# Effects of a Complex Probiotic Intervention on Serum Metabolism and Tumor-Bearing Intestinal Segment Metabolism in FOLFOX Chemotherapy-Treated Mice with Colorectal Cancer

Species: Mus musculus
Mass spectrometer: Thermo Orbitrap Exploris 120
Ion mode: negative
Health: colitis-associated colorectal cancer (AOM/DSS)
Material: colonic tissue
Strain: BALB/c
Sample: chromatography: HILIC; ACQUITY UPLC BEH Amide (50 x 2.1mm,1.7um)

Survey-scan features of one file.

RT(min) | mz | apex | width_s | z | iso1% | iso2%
3.28 | 230.039 | 2.3e5 | 2 | - | - | -
3.28 | 135.970 | 2.2e5 | 14 | - | - | -
3.28 | 290.087 | 1.8e5 | 2 | - | - | -
3.28 | 151.026 | 1.5e5 | 4 | - | - | -
3.29 | 175.072 | 1.6e6 | 3 | - | - | -
3.29 | 191.019 | 9.5e5 | 8 | - | - | -
3.29 | 462.090 | 7.8e5 | 3 | - | - | -
3.29 | 272.017 | 7.3e5 | 3 | - | - | -
3.29 | 262.954 | 3.6e5 | 2 | - | - | -
3.30 | 130.050 | 1.7e6 | 3 | - | - | -
3.30 | 354.020 | 1.3e6 | 3 | - | - | -
3.30 | 436.023 | 1.1e6 | 3 | - | - | -
3.30 | 374.040 | 1.0e6 | 3 | - | - | -
3.30 | 161.056 | 7.2e5 | 3 | - | - | -
3.30 | 255.109 | 4.0e5 | 5 | - | - | -
3.30 | 292.038 | 3.6e5 | 2 | - | - | -
3.31 | 662.059 | 1.9e6 | 3 | - | - | -
3.31 | 614.984 | 1.6e6 | 14 | - | - | -
3.31 | 199.069 | 1.5e6 | 3 | - | - | -
3.31 | 686.019 | 1.3e6 | 3 | - | - | -
3.31 | 604.017 | 1.2e6 | 3 | - | - | -
3.31 | 456.043 | 9.9e5 | 3 | - | - | -
3.31 | 538.046 | 9.5e5 | 3 | - | - | -
3.31 | 327.045 | 9.5e5 | 3 | - | - | -
3.31 | 639.954 | 9.4e5 | 12 | - | - | -
3.31 | 768.022 | 9.3e5 | 2 | - | - | -
3.31 | 606.968 | 9.0e5 | 3 | - | - | -
3.31 | 658.972 | 4.2e5 | 13 | - | - | -
3.31 | 512.985 | 4.1e5 | 7 | - | - | -
3.31 | 116.972 | 3.1e5 | 5 | - | - | -
3.31 | 546.472 | 2.8e5 | 13 | - | - | -
3.31 | 827.921 | 2.5e5 | 9 | - | - | -
3.32 | 668.974 | 2.0e6 | 3 | - | - | -
3.32 | 627.973 | 2.0e6 | 3 | - | - | -
3.32 | 680.955 | 1.8e6 | 3 | - | - | -
3.32 | 762.958 | 1.8e6 | 6 | - | - | -
3.32 | 373.009 | 1.7e6 | 3 | - | - | -
3.32 | 586.972 | 1.7e6 | 9 | - | - | -
3.32 | 697.995 | 1.7e6 | 3 | - | - | -
3.32 | 844.961 | 1.6e6 | 3 | 1 | 26 | -
3.32 | 696.987 | 1.5e6 | 7 | - | - | -
3.32 | 926.963 | 1.5e6 | 3 | - | - | -
3.32 | 750.977 | 1.4e6 | 3 | - | - | -
3.32 | 985.005 | 1.4e6 | 2 | - | - | -
3.32 | 402.998 | 1.4e6 | 3 | - | - | -
3.32 | 291.006 | 1.1e6 | 3 | - | - | -
3.32 | 721.957 | 1.1e6 | 3 | 2 | 46 | -
3.32 | 1008.965 | 1.0e6 | 2 | - | - | -
3.32 | 485.001 | 9.9e5 | 3 | - | - | -
3.32 | 455.011 | 9.9e5 | 3 | - | - | -
3.32 | 594.987 | 9.9e5 | 3 | - | - | -
3.32 | 647.970 | 9.7e5 | 5 | - | - | -
3.32 | 779.997 | 9.5e5 | 3 | - | - | -
3.32 | 533.989 | 9.2e5 | 5 | - | - | -
3.32 | 803.959 | 8.8e5 | 3 | - | - | -
3.32 | 553.985 | 8.8e5 | 3 | - | - | -
3.32 | 778.990 | 8.8e5 | 6 | - | - | -
3.32 | 791.980 | 8.8e5 | 3 | - | - | -
3.32 | 70.337 | 8.6e5 | 3 | - | - | -
3.32 | 710.477 | 8.2e5 | 3 | - | - | -
3.32 | 832.982 | 7.4e5 | 3 | - | - | -
3.32 | 669.476 | 7.2e5 | 3 | - | - | -
3.32 | 688.971 | 7.0e5 | 3 | - | - | -
3.32 | 320.996 | 6.9e5 | 4 | - | - | -
3.32 | 389.999 | 6.8e5 | 4 | - | - | -
3.32 | 856.942 | 6.5e5 | 2 | - | - | -
3.32 | 553.009 | 6.4e5 | 4 | - | - | -
3.32 | 616.495 | 6.4e5 | 3 | 2 | 51 | -
3.32 | 860.992 | 6.3e5 | 3 | - | - | -
3.32 | 897.943 | 6.1e5 | 5 | - | - | -
3.32 | 537.014 | 6.1e5 | 3 | - | - | -
3.32 | 567.004 | 6.0e5 | 3 | - | - | -
3.32 | 739.497 | 5.9e5 | 3 | 2 | 138 | -
3.32 | 885.962 | 5.6e5 | 3 | - | - | -
3.32 | 1090.970 | 5.5e5 | 2 | - | - | -
3.32 | 815.941 | 5.3e5 | 3 | - | - | -
3.32 | 698.497 | 5.1e5 | 3 | - | - | -
3.32 | 587.473 | 5.1e5 | 7 | - | - | -
3.32 | 729.973 | 5.1e5 | 3 | - | - | -
3.32 | 774.938 | 4.8e5 | 3 | - | - | -
3.32 | 122.022 | 4.6e5 | 13 | - | - | -
3.32 | 209.003 | 4.5e5 | 4 | - | - | -
3.32 | 635.989 | 4.5e5 | 4 | - | - | -
3.32 | 1032.931 | 4.3e5 | 3 | - | - | -
3.32 | 575.492 | 4.2e5 | 4 | - | - | -
3.32 | 884.953 | 4.2e5 | 9 | - | - | -
3.32 | 802.951 | 3.9e5 | 13 | - | - | -
3.32 | 681.457 | 3.9e5 | 5 | - | - | -
3.32 | 700.952 | 3.8e5 | 8 | - | - | -
3.32 | 73.000 | 3.8e5 | 3 | - | - | -
3.32 | 82.004 | 3.4e5 | 5 | - | - | -
3.32 | 672.968 | 3.0e5 | 14 | - | - | -
3.32 | 740.974 | 2.5e5 | 9 | - | - | -
3.32 | 595.490 | 2.4e5 | 5 | - | - | -
3.32 | 673.025 | 2.4e5 | 5 | - | - | -
3.32 | 524.994 | 2.2e5 | 6 | - | - | -
3.32 | 754.972 | 2.1e5 | 6 | - | - | -
3.32 | 225.993 | 2.0e5 | 3 | - | - | -
3.33 | 786.084 | 1.9e6 | 2 | - | - | -
3.33 | 892.047 | 1.6e6 | 3 | - | - | -
3.33 | 693.126 | 1.5e6 | 2 | - | - | -
3.33 | 745.499 | 1.3e6 | 3 | - | - | -
3.33 | 663.497 | 1.2e6 | 3 | - | - | -
3.33 | 692.518 | 9.7e5 | 2 | - | - | -
3.33 | 974.049 | 9.5e5 | 3 | - | - | -
3.33 | 644.060 | 7.0e5 | 3 | - | - | -
3.33 | 171.027 | 6.7e5 | 5 | - | - | -
3.33 | 916.009 | 6.6e5 | 2 | - | - | -
3.33 | 827.501 | 6.2e5 | 3 | - | - | -
3.33 | 651.517 | 6.1e5 | 2 | 2 | 50 | -
3.33 | 405.096 | 5.6e5 | 3 | - | - | -
3.33 | 839.483 | 5.6e5 | 2 | - | - | -
3.33 | 998.012 | 5.3e5 | 3 | - | - | -
3.33 | 798.482 | 5.3e5 | 4 | - | - | -
3.33 | 715.489 | 4.7e5 | 3 | - | - | -
3.33 | 662.507 | 4.0e5 | 3 | - | - | -
3.33 | 705.000 | 3.8e5 | 3 | - | - | -
3.33 | 155.032 | 3.3e5 | 5 | - | - | -
3.33 | 610.516 | 3.1e5 | 3 | - | - | -
3.33 | 757.983 | 2.5e5 | 3 | - | - | -
3.33 | 337.235 | 2.2e5 | 7 | - | - | -
3.33 | 363.250 | 1.8e5 | 9 | - | - | -
3.34 | 364.058 | 2.0e6 | 3 | - | - | -
3.34 | 562.057 | 1.8e6 | 3 | - | - | -
3.34 | 446.061 | 1.8e6 | 3 | - | - | -
3.34 | 282.056 | 1.6e6 | 3 | - | - | -
3.34 | 564.036 | 1.6e6 | 3 | - | - | -
3.34 | 611.123 | 1.6e6 | 3 | - | - | -
3.34 | 234.046 | 1.6e6 | 3 | - | - | -
3.34 | 229.079 | 1.3e6 | 3 | - | - | -
3.34 | 131.065 | 9.5e5 | 3 | - | - | -
3.34 | 482.034 | 8.4e5 | 3 | - | - | -
3.34 | 152.044 | 8.3e5 | 3 | - | - | -
3.34 | 246.108 | 6.9e5 | 5 | - | - | -
3.34 | 668.021 | 6.6e5 | 3 | - | - | -
3.34 | 716.479 | 6.4e5 | 3 | - | - | -
3.34 | 141.060 | 6.1e5 | 6 | - | - | -
3.34 | 750.024 | 5.7e5 | 3 | - | - | -
3.34 | 752.005 | 5.6e5 | 3 | - | - | -
3.34 | 834.008 | 4.7e5 | 3 | - | - | -
3.34 | 610.067 | 4.5e5 | 3 | - | - | -
3.34 | 674.488 | 4.4e5 | 3 | - | - | -
3.34 | 140.974 | 4.2e5 | 3 | - | - | -
3.34 | 586.018 | 4.1e5 | 4 | - | - | -
3.34 | 400.031 | 3.8e5 | 3 | - | - | -
3.34 | 894.030 | 3.5e5 | 3 | - | - | -
3.34 | 624.056 | 3.3e5 | 3 | - | - | -
3.34 | 581.494 | 3.0e5 | 4 | - | - | -
3.35 | 259.090 | 1.6e6 | 3 | - | - | -
3.35 | 119.016 | 1.1e6 | 5 | - | - | -
3.35 | 179.037 | 1.1e6 | 4 | - | - | -
3.35 | 233.086 | 1.1e6 | 3 | - | - | -
3.35 | 633.487 | 5.6e5 | 3 | - | - | -
3.35 | 675.478 | 4.4e5 | 4 | - | - | -
3.35 | 592.485 | 4.3e5 | 4 | - | - | -
3.35 | 206.066 | 3.9e5 | 3 | - | - | -
3.35 | 159.029 | 3.2e5 | 6 | - | - | -
3.35 | 264.015 | 2.9e5 | 9 | - | - | -
3.35 | 237.061 | 2.7e5 | 6 | - | - | -
3.35 | 386.040 | 1.9e5 | 4 | - | - | -
3.35 | 468.043 | 1.8e5 | 4 | - | - | -
3.36 | 87.008 | 1.2e6 | 4 | - | - | -
3.36 | 286.032 | 1.2e6 | 3 | - | - | -
3.36 | 331.042 | 1.0e6 | 3 | - | - | -
3.36 | 155.001 | 1.0e6 | 4 | - | - | -
3.36 | 154.947 | 1.0e6 | 3 | - | - | -
3.36 | 231.026 | 9.1e5 | 4 | - | - | -
3.36 | 141.027 | 5.9e5 | 7 | - | - | -
3.36 | 190.035 | 5.4e5 | 7 | - | - | -
3.36 | 177.040 | 3.8e5 | 5 | - | - | -
3.36 | 868.923 | 3.6e5 | 12 | - | - | -
3.36 | 171.077 | 3.6e5 | 2 | - | - | -
3.36 | 233.029 | 3.2e5 | 3 | - | - | -
3.36 | 130.051 | 2.6e5 | 3 | - | - | -
3.36 | 634.477 | 2.6e5 | 5 | - | - | -
3.36 | 94.980 | 2.5e5 | 3 | - | - | -
3.36 | 687.458 | 1.9e5 | 3 | - | - | -
3.36 | 593.475 | 1.8e5 | 4 | - | - | -
3.36 | 222.035 | 1.7e5 | 5 | - | - | -
3.38 | 180.990 | 1.7e6 | 3 | - | - | -
3.38 | 191.019 | 1.4e6 | 3 | - | - | -
3.38 | 172.957 | 1.3e6 | 3 | - | - | -
3.38 | 281.107 | 1.2e6 | 4 | - | - | -
3.38 | 545.970 | 9.2e5 | 12 | - | - | -
3.38 | 173.008 | 7.7e5 | 3 | - | - | -
3.38 | 99.008 | 6.3e5 | 5 | - | - | -
3.38 | 182.031 | 5.4e5 | 3 | - | - | -
3.38 | 147.029 | 5.4e5 | 3 | - | - | -
3.38 | 254.006 | 4.8e5 | 3 | - | - | -
3.38 | 692.936 | 4.4e5 | 9 | - | - | -
3.38 | 216.098 | 3.8e5 | 3 | - | - | -
3.38 | 720.949 | 3.6e5 | 13 | - | - | -
3.38 | 158.043 | 3.3e5 | 3 | - | - | -
3.38 | 199.000 | 3.3e5 | 3 | - | - | -
3.38 | 193.034 | 3.2e5 | 3 | - | - | -
3.38 | 163.024 | 3.2e5 | 4 | - | - | -
3.38 | 71.014 | 2.9e5 | 3 | - | - | -
3.38 | 72.993 | 2.3e5 | 3 | - | - | -
3.38 | 135.029 | 2.0e5 | 3 | - | - | -
3.38 | 162.980 | 1.9e5 | 3 | - | - | -
